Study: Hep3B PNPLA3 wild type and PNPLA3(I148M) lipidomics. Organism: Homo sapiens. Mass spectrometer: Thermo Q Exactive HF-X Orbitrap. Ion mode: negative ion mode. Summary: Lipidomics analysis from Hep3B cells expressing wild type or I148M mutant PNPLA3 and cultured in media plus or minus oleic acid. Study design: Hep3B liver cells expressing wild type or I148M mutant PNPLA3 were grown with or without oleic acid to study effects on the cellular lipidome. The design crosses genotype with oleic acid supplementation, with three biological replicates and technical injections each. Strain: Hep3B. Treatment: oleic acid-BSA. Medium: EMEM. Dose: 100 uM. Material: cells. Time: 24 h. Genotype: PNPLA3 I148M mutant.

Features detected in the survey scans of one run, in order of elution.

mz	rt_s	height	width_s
784.5864	822	4.4e4	19
333.0954	822	3.7e4	16
913.5985	823	8.0e4	16
1004.6910	823	7.1e4	5
1040.5051	823	5.1e4	5
727.6011	823	3.9e4	17
954.5678	823	1.4e5	22
829.5809	823	1.2e5	31
794.5321	823	3.9e4	5
924.5938	824	1.5e5	48
206.9722	824	1.0e5	75
992.5823	824	4.4e4	13
808.5747	825	4.6e4	7
1023.5577	825	3.8e4	6
637.5052	826	9.5e4	6
680.5152	826	3.8e4	4
681.5112	827	1.2e5	6
1367.8400	827	1.2e5	8
749.4996	827	7.1e4	8
956.5666	827	4.4e4	10
888.5782	828	1.3e5	12
1261.8143	828	1.1e5	6
886.5199	829	9.6e4	9
202.9284	829	4.6e4	41
1180.7582	829	4.4e4	9
948.4914	829	4.0e4	5
976.6266	829	3.7e4	17
1248.3088	830	3.8e4	10
269.2123	830	3.6e4	12
818.5343	830	2.4e5	6
828.5761	830	2.0e5	31
207.0883	830	5.7e4	75
954.5074	830	4.7e4	9
891.6816	830	4.7e4	12
853.5787	830	3.6e4	14
838.5970	831	3.0e5	21
888.6249	831	1.6e5	8
484.9998	831	9.4e4	80
1399.8661	831	7.9e4	6
865.6180	831	6.9e4	24
